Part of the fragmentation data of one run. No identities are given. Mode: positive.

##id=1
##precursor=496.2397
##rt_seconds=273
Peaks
mz=131.0832, rel=52 | mz=185.0121, rel=53 | mz=222.1617, rel=60 | mz=226.9456, rel=52 | mz=238.0033, rel=53 | mz=278.2098, rel=180 | mz=278.2714, rel=60 | mz=279.2115, rel=70 | mz=281.1608, rel=79 | mz=312.0908, rel=54 |
mz=315.0372, rel=91 | mz=344.1543, rel=63 | mz=346.8957, rel=56 | mz=350.8885, rel=68 | mz=359.2255, rel=53 | mz=367.1377, rel=58 | mz=376.7144, rel=75 | mz=377.9865, rel=67 | mz=381.4655, rel=59 | mz=396.1506, rel=63 |
mz=416.2909, rel=62 | mz=426.2544, rel=62 | mz=430.2249, rel=54 | mz=433.1698, rel=53 | mz=448.2325, rel=54 | mz=457.4691, rel=57 | mz=466.2275, rel=105 | mz=470.2646, rel=62 | mz=478.2344, rel=106 | mz=478.3313, rel=75 |
mz=479.2589, rel=52 | mz=479.8648, rel=65 | mz=480.2294, rel=138 | mz=493.2178, rel=74 | mz=494.2160, rel=999 | mz=496.2429, rel=740

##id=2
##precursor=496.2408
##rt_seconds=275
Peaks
mz=114.0452, rel=38 | mz=119.0830, rel=41 | mz=160.1139, rel=43 | mz=170.0400, rel=39 | mz=183.0841, rel=40 | mz=224.9053, rel=40 | mz=224.9411, rel=47 | mz=226.9593, rel=42 | mz=237.0799, rel=39 | mz=239.0044, rel=68 |
mz=244.8936, rel=42 | mz=278.2140, rel=119 | mz=279.2085, rel=55 | mz=280.2137, rel=46 | mz=340.8685, rel=40 | mz=370.8270, rel=39 | mz=377.0660, rel=40 | mz=388.8793, rel=40 | mz=397.0940, rel=44 | mz=418.9183, rel=40 |
mz=425.2195, rel=60 | mz=426.2133, rel=47 | mz=429.4161, rel=48 | mz=432.8959, rel=42 | mz=440.2526, rel=62 | mz=450.2522, rel=54 | mz=466.2337, rel=84 | mz=466.3020, rel=55 | mz=467.2781, rel=41 | mz=468.2568, rel=78 |
mz=472.7020, rel=43 | mz=479.2262, rel=68 | mz=482.2642, rel=40 | mz=493.2102, rel=59 | mz=494.2166, rel=582 | mz=496.2410, rel=999

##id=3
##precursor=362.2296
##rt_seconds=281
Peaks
mz=109.0984, rel=78 | mz=142.9290, rel=82 | mz=174.0102, rel=82 | mz=210.9907, rel=73 | mz=216.9092, rel=72 | mz=222.8650, rel=67 | mz=226.9535, rel=78 | mz=230.0049, rel=58 | mz=245.0708, rel=62 | mz=266.9342, rel=75 |
mz=278.2245, rel=67 | mz=280.9138, rel=80 | mz=282.8984, rel=110 | mz=286.3065, rel=62 | mz=290.1891, rel=73 | mz=300.8985, rel=75 | mz=306.9011, rel=75 | mz=316.9437, rel=77 | mz=321.6560, rel=117 | mz=322.8816, rel=60 |
mz=329.8896, rel=102 | mz=332.1202, rel=58 | mz=335.1632, rel=58 | mz=338.9048, rel=112 | mz=344.8593, rel=62 | mz=347.2585, rel=63 | mz=360.1421, rel=62 | mz=360.2481, rel=55 | mz=362.2285, rel=999

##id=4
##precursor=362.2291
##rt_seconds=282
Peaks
mz=71.8842, rel=74 | mz=139.1001, rel=73 | mz=158.9672, rel=104 | mz=159.0776, rel=77 | mz=169.1014, rel=56 | mz=194.1171, rel=84 | mz=197.0090, rel=82 | mz=210.1068, rel=73 | mz=263.1281, rel=68 | mz=268.9376, rel=56 |
mz=271.0274, rel=60 | mz=286.3066, rel=57 | mz=288.1244, rel=62 | mz=293.2109, rel=54 | mz=299.9048, rel=60 | mz=300.8638, rel=73 | mz=307.9442, rel=54 | mz=315.0258, rel=68 | mz=315.1459, rel=56 | mz=316.9753, rel=62 |
mz=320.2860, rel=56 | mz=320.9066, rel=57 | mz=321.1812, rel=67 | mz=327.0217, rel=60 | mz=332.2252, rel=76 | mz=333.8633, rel=94 | mz=335.1155, rel=71 | mz=338.9009, rel=73 | mz=343.0281, rel=74 | mz=345.2435, rel=71 |
mz=347.1729, rel=59 | mz=360.1853, rel=74 | mz=360.2262, rel=40 | mz=362.2278, rel=999

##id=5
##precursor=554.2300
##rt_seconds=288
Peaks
mz=118.9730, rel=40 | mz=158.0551, rel=39 | mz=163.0815, rel=41 | mz=265.1324, rel=47 | mz=282.9017, rel=40 | mz=296.1202, rel=40 | mz=334.0927, rel=49 | mz=340.0746, rel=46 | mz=343.0910, rel=40 | mz=356.9048, rel=41 |
mz=382.2564, rel=40 | mz=385.4010, rel=40 | mz=393.3185, rel=40 | mz=414.0069, rel=49 | mz=418.8890, rel=45 | mz=420.1691, rel=42 | mz=422.2647, rel=49 | mz=428.7062, rel=58 | mz=430.2447, rel=40 | mz=431.1741, rel=39 |
mz=432.2535, rel=40 | mz=432.5142, rel=39 | mz=437.1377, rel=54 | mz=441.2881, rel=59 | mz=444.2250, rel=46 | mz=448.2372, rel=59 | mz=451.1641, rel=41 | mz=458.2262, rel=40 | mz=473.8139, rel=44 | mz=475.1275, rel=40 |
mz=476.2128, rel=62 | mz=486.8696, rel=44 | mz=525.9000, rel=46 | mz=551.9954, rel=47 | mz=552.1877, rel=47 | mz=554.2299, rel=999

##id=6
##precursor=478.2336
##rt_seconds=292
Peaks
mz=476.2132, rel=6 | mz=476.2957, rel=6 | mz=478.2345, rel=999

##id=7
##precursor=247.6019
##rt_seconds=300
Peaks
mz=147.0473, rel=442 | mz=148.0499, rel=328 | mz=182.0579, rel=528 | mz=191.0006, rel=438 | mz=191.0928, rel=295 | mz=192.1096, rel=542 | mz=206.0964, rel=490 | mz=214.1008, rel=428 | mz=223.1567, rel=323 | mz=227.0226, rel=295 |
mz=230.0234, rel=323 | mz=230.1153, rel=576 | mz=239.1172, rel=999 | mz=245.0994, rel=290

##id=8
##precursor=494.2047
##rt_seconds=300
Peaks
mz=143.9782, rel=58 | mz=292.1562, rel=50 | mz=301.2100, rel=64 | mz=327.1414, rel=48 | mz=332.1354, rel=74 | mz=403.6813, rel=64 | mz=425.8273, rel=55 | mz=430.1714, rel=47 | mz=434.1601, rel=95 | mz=446.2092, rel=50 |
mz=448.1727, rel=50 | mz=466.1966, rel=68 | mz=472.7065, rel=50 | mz=478.2330, rel=64 | mz=492.2189, rel=60 | mz=494.2063, rel=999

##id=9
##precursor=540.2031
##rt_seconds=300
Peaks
mz=181.9736, rel=118 | mz=190.0983, rel=87 | mz=262.1532, rel=87 | mz=280.1608, rel=152 | mz=294.1666, rel=150 | mz=294.2180, rel=111 | mz=295.1987, rel=103 | mz=298.1641, rel=87 | mz=301.1201, rel=99 | mz=312.1852, rel=338 |
mz=313.2311, rel=113 | mz=314.0172, rel=93 | mz=330.1958, rel=160 | mz=331.1907, rel=97 | mz=342.1443, rel=134 | mz=344.1516, rel=101 | mz=344.1876, rel=120 | mz=360.1707, rel=103 | mz=361.1590, rel=113 | mz=420.1603, rel=150 |
mz=432.1990, rel=225 | mz=433.1943, rel=160 | mz=436.7018, rel=91 | mz=438.1722, rel=452 | mz=439.1707, rel=120 | mz=440.1647, rel=138 | mz=452.2099, rel=91 | mz=458.1769, rel=95 | mz=466.1991, rel=97 | mz=494.1980, rel=999 |
mz=495.1982, rel=280 | mz=495.3260, rel=89 | mz=496.1961, rel=257 | mz=526.1942, rel=95 | mz=538.2325, rel=146 | mz=540.2010, rel=201

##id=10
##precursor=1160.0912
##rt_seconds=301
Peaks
mz=424.1165, rel=35 | mz=425.1175, rel=21 | mz=438.0594, rel=23 | mz=456.1348, rel=72 | mz=457.1347, rel=25 | mz=458.1309, rel=22 | mz=475.1060, rel=999 | mz=476.1054, rel=777 | mz=477.1053, rel=247 | mz=478.1032, rel=43 |
mz=494.0726, rel=73 | mz=496.0682, rel=22 | mz=702.6711, rel=256 | mz=703.1706, rel=198 | mz=703.6694, rel=327 | mz=704.1724, rel=246 | mz=704.6700, rel=192 | mz=705.1705, rel=131 | mz=705.6691, rel=55 | mz=706.1741, rel=30 |
mz=710.6522, rel=20 | mz=930.2292, rel=20 | mz=931.2335, rel=39 | mz=931.7371, rel=29 | mz=932.7347, rel=24

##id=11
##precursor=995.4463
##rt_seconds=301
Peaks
mz=370.0653, rel=33 | mz=392.1128, rel=36 | mz=412.0687, rel=43 | mz=432.0884, rel=241 | mz=433.0921, rel=80 | mz=433.1439, rel=27 | mz=434.0877, rel=79 | mz=435.0810, rel=41 | mz=436.0942, rel=36 | mz=438.0623, rel=368 |
mz=439.0629, rel=162 | mz=440.0597, rel=119 | mz=441.0607, rel=36 | mz=452.0777, rel=31 | mz=456.0704, rel=84 | mz=457.0697, rel=32 | mz=458.0636, rel=47 | mz=458.1031, rel=43 | mz=476.0629, rel=26 | mz=478.1133, rel=412 |
mz=479.1194, rel=66 | mz=480.1158, rel=50 | mz=494.0739, rel=339 | mz=495.0728, rel=104 | mz=496.0688, rel=143 | mz=497.0746, rel=90 | mz=536.0547, rel=49 | mz=536.1053, rel=80 | mz=537.0977, rel=41 | mz=540.0689, rel=999 |
mz=541.0703, rel=332 | mz=542.0665, rel=330 | mz=542.1542, rel=28 | mz=543.0669, rel=90 | mz=544.0734, rel=45 | mz=546.0753, rel=39

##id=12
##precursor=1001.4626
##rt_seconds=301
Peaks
mz=345.0582, rel=21 | mz=432.0895, rel=47 | mz=433.0930, rel=27 | mz=434.0862, rel=35 | mz=435.0871, rel=24 | mz=438.0648, rel=36 | mz=440.0558, rel=80 | mz=478.1132, rel=999 | mz=479.1158, rel=278 | mz=480.1101, rel=299 |
mz=481.1137, rel=73 | mz=494.0757, rel=39 | mz=495.0740, rel=48 | mz=496.0691, rel=83 | mz=540.0652, rel=73 | mz=541.0734, rel=109 | mz=542.0641, rel=112 | mz=543.0594, rel=39 | mz=544.0631, rel=23 | mz=546.0834, rel=59 |
mz=547.0920, rel=33 | mz=548.0790, rel=21

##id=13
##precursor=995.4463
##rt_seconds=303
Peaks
mz=360.0661, rel=27 | mz=386.0786, rel=32 | mz=410.0702, rel=49 | mz=432.0869, rel=260 | mz=433.0904, rel=163 | mz=434.0849, rel=76 | mz=435.0842, rel=29 | mz=438.0599, rel=438 | mz=439.0607, rel=82 | mz=440.0584, rel=229 |
mz=441.0635, rel=34 | mz=450.1014, rel=36 | mz=456.0641, rel=100 | mz=458.0628, rel=52 | mz=458.0995, rel=26 | mz=459.0602, rel=27 | mz=466.0790, rel=44 | mz=476.0593, rel=29 | mz=478.1102, rel=598 | mz=479.1165, rel=87 |
mz=480.1089, rel=34 | mz=494.0718, rel=392 | mz=495.0758, rel=145 | mz=496.0706, rel=148 | mz=497.0693, rel=26 | mz=498.0615, rel=28 | mz=504.0778, rel=49 | mz=506.0838, rel=47 | mz=536.1034, rel=31 | mz=538.1131, rel=37 |
mz=540.0652, rel=999 | mz=541.0681, rel=339 | mz=542.0632, rel=339 | mz=543.0635, rel=116 | mz=544.0555, rel=76 | mz=546.0850, rel=28

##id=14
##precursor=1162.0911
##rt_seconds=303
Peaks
mz=424.1153, rel=61 | mz=425.1194, rel=20 | mz=426.1122, rel=21 | mz=456.1348, rel=94 | mz=457.1344, rel=37 | mz=458.1318, rel=27 | mz=475.1035, rel=951 | mz=476.1028, rel=999 | mz=477.1034, rel=239 | mz=478.1012, rel=64 |
mz=483.0883, rel=28 | mz=494.0724, rel=55 | mz=496.0693, rel=24 | mz=510.0386, rel=24 | mz=702.6669, rel=269 | mz=703.1689, rel=308 | mz=703.6671, rel=435 | mz=704.1687, rel=326 | mz=704.6686, rel=305 | mz=705.1655, rel=115 |
mz=705.6677, rel=109 | mz=706.1615, rel=40 | mz=706.6636, rel=23 | mz=707.6672, rel=26 | mz=710.6450, rel=29 | mz=711.1526, rel=20 | mz=711.6470, rel=38 | mz=712.1551, rel=20 | mz=930.2301, rel=25 | mz=930.7290, rel=32 |
mz=931.2319, rel=39 | mz=931.7321, rel=38 | mz=932.2291, rel=40 | mz=932.7316, rel=39 | mz=933.2355, rel=23

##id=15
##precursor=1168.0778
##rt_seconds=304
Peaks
mz=424.1136, rel=600 | mz=425.1229, rel=146 | mz=426.1131, rel=341 | mz=427.1187, rel=159 | mz=455.1234, rel=118 | mz=456.1360, rel=628 | mz=457.1337, rel=274 | mz=458.1307, rel=252 | mz=459.1301, rel=249 | mz=475.0997, rel=115 |
mz=479.0904, rel=118 | mz=482.0350, rel=116 | mz=482.0904, rel=142 | mz=483.0886, rel=969 | mz=483.5864, rel=396 | mz=484.0848, rel=687 | mz=484.5835, rel=274 | mz=485.0847, rel=266 | mz=485.5854, rel=123 | mz=487.0775, rel=144 |
mz=510.0380, rel=555 | mz=511.0371, rel=296 | mz=512.0386, rel=290 | mz=513.0426, rel=279 | mz=706.1647, rel=116 | mz=709.6465, rel=171 | mz=710.6539, rel=999 | mz=711.1513, rel=325 | mz=711.6469, rel=824 | mz=712.1487, rel=495 |
mz=712.6490, rel=323 | mz=713.1530, rel=385 | mz=713.6517, rel=370 | mz=714.1409, rel=117 | mz=714.6371, rel=140 | mz=715.1591, rel=138

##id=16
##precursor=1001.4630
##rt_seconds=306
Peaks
mz=192.9255, rel=29 | mz=210.9299, rel=33 | mz=309.0568, rel=30 | mz=341.9731, rel=54 | mz=347.9540, rel=30 | mz=411.9977, rel=36 | mz=421.9448, rel=49 | mz=431.9736, rel=59 | mz=433.9731, rel=54 | mz=437.9508, rel=68 |
mz=438.9545, rel=58 | mz=439.9476, rel=95 | mz=440.9524, rel=37 | mz=441.9474, rel=86 | mz=451.9922, rel=35 | mz=456.9505, rel=47 | mz=457.9981, rel=31 | mz=476.7095, rel=33 | mz=477.9901, rel=999 | mz=478.9923, rel=261 |
mz=479.7512, rel=33 | mz=479.9857, rel=389 | mz=480.9821, rel=60 | mz=481.0450, rel=33 | mz=493.9420, rel=73 | mz=494.9617, rel=90 | mz=495.9433, rel=104 | mz=496.9489, rel=54 | mz=539.9277, rel=192 | mz=540.9255, rel=61 |
mz=541.9260, rel=172 | mz=542.9253, rel=144 | mz=543.9841, rel=30 | mz=544.9307, rel=56 | mz=545.9429, rel=74 | mz=547.9376, rel=47

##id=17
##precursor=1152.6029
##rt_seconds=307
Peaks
mz=424.0110, rel=39 | mz=425.0126, rel=31 | mz=435.9874, rel=27 | mz=437.9474, rel=42 | mz=451.9883, rel=50 | mz=456.0172, rel=95 | mz=457.0205, rel=37 | mz=458.0114, rel=30 | mz=466.9952, rel=111 | mz=467.4995, rel=74 |
mz=467.9946, rel=83 | mz=468.4967, rel=67 | mz=468.9942, rel=97 | mz=474.9827, rel=999 | mz=475.4843, rel=356 | mz=475.9810, rel=463 | mz=476.4772, rel=104 | mz=476.9814, rel=21 | mz=477.9789, rel=33 | mz=479.9732, rel=22 |
mz=493.9456, rel=73 | mz=694.5093, rel=59 | mz=695.0029, rel=25 | mz=695.5007, rel=61 | mz=695.9999, rel=60 | mz=696.5026, rel=30 | mz=697.0032, rel=23 | mz=697.5037, rel=31 | mz=702.4899, rel=400 | mz=702.9898, rel=201 |
mz=703.4867, rel=240 | mz=703.9864, rel=84 | mz=704.4868, rel=76 | mz=923.0064, rel=22 | mz=929.9914, rel=30 | mz=930.5020, rel=32

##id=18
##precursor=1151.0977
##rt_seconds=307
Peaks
mz=421.9755, rel=54 | mz=424.0102, rel=97 | mz=435.9839, rel=94 | mz=442.0123, rel=46 | mz=450.9947, rel=65 | mz=456.0200, rel=175 | mz=457.0224, rel=42 | mz=461.4542, rel=42 | mz=466.9964, rel=378 | mz=467.4989, rel=240 |
mz=467.9953, rel=227 | mz=468.4975, rel=180 | mz=468.9927, rel=142 | mz=469.9987, rel=40 | mz=474.9835, rel=999 | mz=475.4813, rel=198 | mz=475.9875, rel=108 | mz=476.4725, rel=78 | mz=477.9773, rel=96 | mz=478.9761, rel=60 |
mz=493.9438, rel=50 | mz=497.9560, rel=52 | mz=694.5031, rel=121 | mz=695.0018, rel=97 | mz=695.5043, rel=104 | mz=696.0067, rel=147 | mz=696.4996, rel=138 | mz=697.0034, rel=125 | mz=697.4902, rel=52 | mz=702.4860, rel=240 |
mz=702.9793, rel=49 | mz=703.5134, rel=63 | mz=923.0067, rel=48 | mz=923.5093, rel=56 | mz=924.5051, rel=56 | mz=925.0117, rel=39

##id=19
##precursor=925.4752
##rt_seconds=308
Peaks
mz=199.9490, rel=25 | mz=217.9441, rel=51 | mz=370.0528, rel=21 | mz=424.0087, rel=647 | mz=425.0116, rel=125 | mz=426.0067, rel=67 | mz=431.9843, rel=58 | mz=437.9475, rel=55 | mz=456.0186, rel=999 | mz=457.0203, rel=215 |
mz=458.0130, rel=219 | mz=465.9630, rel=25 | mz=467.5034, rel=34 | mz=468.0047, rel=20 | mz=473.0341, rel=37 | mz=474.9828, rel=495 | mz=475.4835, rel=215 | mz=475.9818, rel=195 | mz=476.4845, rel=27 | mz=477.9894, rel=125 |
mz=493.9418, rel=65 | mz=495.9453, rel=21 | mz=696.5059, rel=30 | mz=698.0101, rel=22 | mz=702.4897, rel=251 | mz=702.9925, rel=163 | mz=703.4880, rel=155 | mz=703.9866, rel=44 | mz=921.5311, rel=21

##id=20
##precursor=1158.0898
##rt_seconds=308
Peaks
mz=424.1187, rel=25 | mz=456.1350, rel=70 | mz=457.1404, rel=24 | mz=458.1318, rel=20 | mz=475.1058, rel=999 | mz=476.1043, rel=737 | mz=477.1033, rel=210 | mz=478.0999, rel=46 | mz=494.0714, rel=55 | mz=496.0666, rel=20 |
mz=702.6680, rel=255 | mz=703.1719, rel=199 | mz=703.6686, rel=355 | mz=704.1689, rel=224 | mz=704.6682, rel=214 | mz=705.1688, rel=95 | mz=705.6692, rel=50 | mz=706.1662, rel=22 | mz=931.2340, rel=36 | mz=931.7318, rel=33 |
mz=932.2288, rel=21

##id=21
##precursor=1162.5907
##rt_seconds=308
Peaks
mz=424.1165, rel=60 | mz=426.1166, rel=27 | mz=456.1360, rel=124 | mz=457.1392, rel=43 | mz=458.1304, rel=61 | mz=475.1052, rel=999 | mz=476.1048, rel=931 | mz=477.1039, rel=334 | mz=478.1031, rel=45 | mz=483.0902, rel=43 |
mz=483.5908, rel=28 | mz=484.0878, rel=36 | mz=484.5903, rel=22 | mz=494.0699, rel=88 | mz=496.0680, rel=25 | mz=510.0385, rel=44 | mz=702.6674, rel=284 | mz=703.1710, rel=239 | mz=703.6695, rel=427 | mz=704.1702, rel=351 |
mz=704.6691, rel=299 | mz=705.1683, rel=150 | mz=705.6688, rel=97 | mz=706.1674, rel=47 | mz=710.6522, rel=28 | mz=711.1540, rel=32 | mz=711.6530, rel=38 | mz=712.1487, rel=23 | mz=712.6544, rel=25 | mz=931.2349, rel=33 |
mz=931.7326, rel=23 | mz=932.2413, rel=40 | mz=932.7350, rel=25 | mz=933.2346, rel=21

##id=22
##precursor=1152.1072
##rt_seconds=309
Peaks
mz=424.1185, rel=61 | mz=426.1096, rel=22 | mz=432.0832, rel=24 | mz=437.1058, rel=26 | mz=438.0499, rel=23 | mz=456.1378, rel=136 | mz=457.1352, rel=45 | mz=458.1289, rel=38 | mz=466.4079, rel=21 | mz=467.1180, rel=154 |
mz=468.1147, rel=123 | mz=469.1101, rel=65 | mz=475.1045, rel=999 | mz=476.1047, rel=264 | mz=478.0995, rel=35 | mz=480.1061, rel=38 | mz=494.0762, rel=64 | mz=496.0730, rel=30 | mz=694.6737, rel=34 | mz=695.1829, rel=39 |
mz=695.6823, rel=55 | mz=696.1849, rel=100 | mz=696.6776, rel=35 | mz=697.1773, rel=22 | mz=697.6849, rel=42 | mz=699.8452, rel=23 | mz=702.6705, rel=343 | mz=703.1708, rel=136 | mz=703.6658, rel=209 | mz=704.1654, rel=83 |
mz=923.2357, rel=31 | mz=924.7456, rel=28 | mz=930.2341, rel=38 | mz=930.7241, rel=43 | mz=931.2286, rel=65 | mz=935.2524, rel=25

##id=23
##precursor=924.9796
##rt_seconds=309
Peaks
mz=218.0020, rel=37 | mz=274.1466, rel=31 | mz=314.0367, rel=40 | mz=406.1140, rel=35 | mz=410.0707, rel=34 | mz=424.1173, rel=702 | mz=425.1184, rel=117 | mz=426.1125, rel=98 | mz=427.1183, rel=32 | mz=432.0885, rel=59 |
mz=436.0947, rel=38 | mz=438.0594, rel=56 | mz=456.1353, rel=999 | mz=457.1369, rel=187 | mz=458.1284, rel=148 | mz=459.0943, rel=31 | mz=466.0923, rel=35 | mz=467.1150, rel=37 | mz=468.1132, rel=34 | mz=473.1607, rel=67 |
mz=475.1036, rel=712 | mz=475.1747, rel=31 | mz=476.1032, rel=229 | mz=478.1098, rel=58 | mz=479.1048, rel=30 | mz=480.0999, rel=55 | mz=494.0713, rel=130 | mz=695.6810, rel=68 | mz=696.6758, rel=31 | mz=697.1842, rel=33 |
mz=702.6686, rel=395 | mz=703.1676, rel=202 | mz=703.6667, rel=153 | mz=704.1732, rel=40 | mz=921.7725, rel=104 | mz=922.7831, rel=34

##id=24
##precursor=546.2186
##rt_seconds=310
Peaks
mz=119.0494, rel=44 | mz=147.1166, rel=53 | mz=198.0447, rel=46 | mz=199.9962, rel=50 | mz=203.0533, rel=55 | mz=205.1090, rel=45 | mz=239.0456, rel=44 | mz=239.0671, rel=49 | mz=252.0122, rel=44 | mz=274.0183, rel=46 |
mz=294.1738, rel=44 | mz=302.1574, rel=43 | mz=312.1298, rel=42 | mz=418.1207, rel=49 | mz=422.1966, rel=42 | mz=424.2027, rel=44 | mz=430.1882, rel=46 | mz=434.2060, rel=58 | mz=435.2102, rel=67 | mz=440.1779, rel=45 |
mz=441.1822, rel=53 | mz=442.2599, rel=46 | mz=445.2199, rel=53 | mz=464.2303, rel=50 | mz=472.6895, rel=65 | mz=476.2315, rel=54 | mz=478.2319, rel=999 | mz=479.2383, rel=296 | mz=480.2308, rel=432 | mz=481.2314, rel=124 |
mz=482.1570, rel=43 | mz=482.2137, rel=47 | mz=496.1905, rel=54 | mz=496.8424, rel=52 | mz=515.2255, rel=50 | mz=546.2202, rel=49

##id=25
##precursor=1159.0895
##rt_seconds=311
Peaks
mz=424.2151, rel=72 | mz=456.2517, rel=82 | mz=457.2532, rel=64 | mz=474.7076, rel=37 | mz=474.8074, rel=42 | mz=475.2238, rel=999 | mz=475.7231, rel=380 | mz=476.2234, rel=787 | mz=476.3237, rel=37 | mz=476.7227, rel=311 |
mz=477.2220, rel=225 | mz=477.7231, rel=152 | mz=478.2285, rel=90 | mz=479.2341, rel=50 | mz=494.1980, rel=123 | mz=495.1996, rel=48 | mz=497.1974, rel=46 | mz=699.1753, rel=55 | mz=701.8527, rel=42 | mz=702.8436, rel=773 |
mz=703.3453, rel=586 | mz=703.8454, rel=878 | mz=704.3458, rel=492 | mz=704.8428, rel=527 | mz=705.3464, rel=296 | mz=705.8413, rel=187 | mz=706.3544, rel=106 | mz=706.8505, rel=90 | mz=707.8465, rel=44 | mz=930.4577, rel=84 |
mz=930.9754, rel=48 | mz=931.4720, rel=108 | mz=931.9635, rel=94 | mz=932.4697, rel=46 | mz=932.9632, rel=110 | mz=933.9570, rel=45

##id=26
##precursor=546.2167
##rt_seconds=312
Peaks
mz=136.0725, rel=48 | mz=153.0487, rel=51 | mz=175.0281, rel=61 | mz=193.0071, rel=51 | mz=242.0179, rel=57 | mz=242.1697, rel=57 | mz=270.0197, rel=54 | mz=280.0372, rel=49 | mz=298.1605, rel=57 | mz=313.1711, rel=44 |
mz=341.1736, rel=48 | mz=345.1371, rel=54 | mz=366.9050, rel=54 | mz=388.1535, rel=42 | mz=396.1941, rel=56 | mz=401.1816, rel=62 | mz=430.2042, rel=51 | mz=435.1848, rel=47 | mz=442.2622, rel=47 | mz=450.1846, rel=57 |
mz=456.1753, rel=44 | mz=466.2032, rel=56 | mz=476.1658, rel=44 | mz=478.1915, rel=45 | mz=478.2332, rel=999 | mz=479.1599, rel=53 | mz=479.2371, rel=257 | mz=480.2267, rel=493 | mz=481.2277, rel=67 | mz=497.1922, rel=92 |
mz=498.1909, rel=110 | mz=510.1625, rel=50 | mz=511.1849, rel=51 | mz=519.1810, rel=45 | mz=526.2068, rel=51 | mz=527.2894, rel=48

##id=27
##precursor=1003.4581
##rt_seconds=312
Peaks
mz=127.1303, rel=22 | mz=274.2126, rel=23 | mz=440.1679, rel=22 | mz=441.2181, rel=24 | mz=444.1795, rel=22 | mz=478.2335, rel=999 | mz=479.2346, rel=300 | mz=480.2323, rel=356 | mz=480.3033, rel=22 | mz=481.2343, rel=148 |
mz=485.1639, rel=36 | mz=496.2015, rel=33 | mz=497.1795, rel=26 | mz=497.2089, rel=24 | mz=511.1538, rel=23 | mz=515.1847, rel=22 | mz=529.1929, rel=23 | mz=542.2018, rel=54 | mz=543.2211, rel=47 | mz=544.2054, rel=66 |
mz=546.1566, rel=33 | mz=546.2198, rel=130 | mz=546.6741, rel=25 | mz=547.2264, rel=133 | mz=548.2166, rel=49 | mz=548.2948, rel=23 | mz=549.1876, rel=49 | mz=549.2506, rel=22 | mz=550.1964, rel=27 | mz=552.1885, rel=27 |
mz=732.8476, rel=25 | mz=763.8375, rel=24 | mz=777.7791, rel=28 | mz=849.0886, rel=26 | mz=909.4017, rel=22 | mz=937.5137, rel=26

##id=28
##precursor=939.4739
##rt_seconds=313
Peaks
mz=478.2334, rel=652 | mz=479.2371, rel=420 | mz=480.2312, rel=999 | mz=481.2336, rel=316 | mz=482.2362, rel=59

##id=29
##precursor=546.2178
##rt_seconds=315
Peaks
mz=95.0877, rel=91 | mz=103.0540, rel=73 | mz=119.0470, rel=77 | mz=202.0418, rel=89 | mz=206.0076, rel=66 | mz=206.0305, rel=58 | mz=309.0286, rel=72 | mz=316.0836, rel=59 | mz=321.1105, rel=69 | mz=344.1467, rel=64 |
mz=357.2212, rel=88 | mz=360.1388, rel=61 | mz=362.1927, rel=59 | mz=363.1714, rel=59 | mz=386.1565, rel=77 | mz=411.0040, rel=59 | mz=418.8937, rel=58 | mz=421.1454, rel=64 | mz=424.1365, rel=61 | mz=436.2067, rel=63 |
mz=446.2068, rel=61 | mz=457.1709, rel=64 | mz=460.2188, rel=59 | mz=471.1798, rel=64 | mz=477.0173, rel=73 | mz=478.0003, rel=81 | mz=478.2316, rel=999 | mz=478.3398, rel=61 | mz=478.4094, rel=78 | mz=479.2386, rel=530 |
mz=479.3981, rel=72 | mz=480.2313, rel=353 | mz=481.2278, rel=113 | mz=494.1834, rel=67 | mz=496.1957, rel=84 | mz=498.1971, rel=81

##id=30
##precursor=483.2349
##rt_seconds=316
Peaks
mz=137.0587, rel=21 | mz=424.2216, rel=39 | mz=426.2170, rel=20 | mz=480.2308, rel=999 | mz=481.2328, rel=664 | mz=483.2387, rel=41

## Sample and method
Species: Cyanobacteria
Acquired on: maXis
Preparation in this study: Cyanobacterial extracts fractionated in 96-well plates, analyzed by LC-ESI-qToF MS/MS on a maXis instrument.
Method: LC-ESI-qToF MS/MS, maXis
Project: Cyanobacteria
Repository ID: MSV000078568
